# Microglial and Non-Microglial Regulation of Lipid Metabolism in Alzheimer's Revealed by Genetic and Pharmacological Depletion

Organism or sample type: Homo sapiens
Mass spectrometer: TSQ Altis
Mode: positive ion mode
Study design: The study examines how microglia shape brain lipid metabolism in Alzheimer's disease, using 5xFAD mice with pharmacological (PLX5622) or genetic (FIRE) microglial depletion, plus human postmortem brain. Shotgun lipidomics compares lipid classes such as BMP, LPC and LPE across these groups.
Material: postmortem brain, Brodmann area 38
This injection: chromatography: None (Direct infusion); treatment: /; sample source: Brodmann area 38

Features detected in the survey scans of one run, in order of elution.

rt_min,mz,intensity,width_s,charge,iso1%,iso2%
5.18,938.7,2.4e5,9,-,-,-
5.18,627.9,2.0e5,9,-,-,-
5.20,676.5,2.8e5,253,-,-,-
5.20,715.2,2.8e5,14,-,-,-
5.20,716.6,2.8e5,263,-,-,-
5.20,987.9,2.7e5,267,1,97,-
5.20,892.0,2.7e5,18,-,-,-
5.20,926.7,2.7e5,29,-,-,-
5.20,949.6,2.7e5,284,-,-,-
5.20,910.1,2.7e5,5,-,-,-
5.20,965.7,2.6e5,268,-,-,-
5.20,983.7,2.1e5,10,-,-,-
5.20,911.7,2.1e5,12,-,-,-
5.20,951.2,2.0e5,6,-,-,-
5.20,685.1,1.8e5,14,-,-,-
5.21,952.5,2.7e5,295,-,-,-
5.21,935.0,2.6e5,274,-,-,-
5.21,958.8,2.5e5,290,-,-,-
5.21,983.3,2.5e5,21,1,98,-
5.21,960.3,2.4e5,31,-,-,-
5.21,937.4,2.2e5,13,-,-,-
5.22,986.0,2.7e5,283,-,-,-
5.22,995.9,2.5e5,16,-,-,-
5.24,672.1,2.8e5,19,-,-,-
5.24,618.6,2.7e5,22,-,-,-
5.24,911.0,2.7e5,15,-,-,-
5.24,843.4,2.6e5,261,-,-,-
5.24,664.2,2.3e5,8,-,-,-
5.24,602.6,2.0e5,8,-,-,-
5.25,875.7,2.7e5,293,-,-,-
5.25,923.6,2.7e5,26,-,-,-
5.25,908.8,2.6e5,275,-,-,-
5.25,663.4,2.4e5,6,-,-,-
5.25,956.4,2.4e5,284,-,-,-
5.25,965.2,2.3e5,11,-,-,-
5.26,921.2,2.7e5,19,-,-,-
5.26,990.4,2.0e5,10,-,-,-
5.28,904.3,2.7e5,3,-,-,-
5.28,683.8,2.7e5,8,-,-,-
5.28,985.1,2.3e5,294,-,-,-
5.28,990.0,2.2e5,273,-,-,-
5.28,889.0,1.9e5,11,-,-,-
5.29,972.1,2.8e5,19,-,-,-
5.29,962.4,2.7e5,17,-,-,-
5.29,996.8,2.6e5,18,-,-,-
5.29,893.6,2.3e5,12,-,-,-
5.29,860.0,1.7e5,5,-,-,-
5.30,831.0,2.8e5,12,-,-,-
5.30,902.1,2.8e5,17,-,-,-
5.30,894.0,2.5e5,15,-,-,-
5.30,999.4,2.3e5,15,-,-,-
5.32,641.1,2.6e5,19,-,-,-
5.32,920.6,2.5e5,16,-,-,-
5.32,658.6,2.4e5,4,-,-,-
5.33,864.1,2.6e5,10,-,-,-
5.33,628.8,2.5e5,7,-,-,-
5.33,978.5,2.5e5,26,-,-,-
5.33,621.9,2.5e5,11,-,-,-
5.33,862.1,2.2e5,6,-,-,-
5.34,925.6,2.7e5,276,-,-,-
5.34,993.2,2.4e5,14,-,-,-
5.36,907.5,2.8e5,26,-,-,-
5.36,920.4,2.8e5,19,1,90,-
5.36,867.1,2.6e5,8,-,-,-
5.37,883.4,2.8e5,10,-,-,-
5.37,957.9,2.6e5,22,-,-,-
5.37,998.5,2.4e5,32,-,-,-
5.37,873.2,2.3e5,22,-,-,-
5.38,642.0,2.8e5,14,-,-,-
5.38,870.8,2.7e5,9,-,-,-
5.38,993.3,2.4e5,23,-,-,-
5.38,998.2,2.0e5,6,-,-,-
5.40,856.8,2.9e5,15,-,-,-
5.40,994.0,2.5e5,21,-,-,-
5.40,901.1,2.3e5,6,-,-,-
5.40,613.0,2.2e5,6,-,-,-
5.41,726.2,2.7e5,11,-,-,-
5.41,855.0,2.5e5,9,-,-,-
5.41,948.7,2.3e5,8,-,-,-
5.41,953.5,2.3e5,32,-,-,-
5.41,975.2,2.2e5,6,-,-,-
5.41,980.1,2.2e5,271,-,-,-
5.42,667.7,2.8e5,13,-,-,-
5.42,658.4,2.8e5,10,-,-,-
5.42,691.8,2.5e5,7,-,-,-
5.42,973.8,2.4e5,14,-,-,-
5.42,644.3,2.4e5,6,-,-,-
5.42,690.6,2.2e5,10,-,-,-
5.42,918.0,2.1e5,5,-,-,-
5.42,620.1,1.8e5,6,-,-,-
5.44,719.2,2.7e5,10,-,-,-
5.44,893.1,2.7e5,22,-,-,-
5.44,626.1,2.5e5,12,-,-,-
5.44,986.5,2.5e5,12,-,-,-
5.45,851.0,2.8e5,7,-,-,-
5.45,639.5,2.7e5,47,-,-,-
5.45,628.4,2.6e5,10,-,-,-
5.45,936.4,2.4e5,18,-,-,-
5.45,827.0,2.2e5,8,-,-,-
5.46,959.4,2.9e5,5,-,-,-
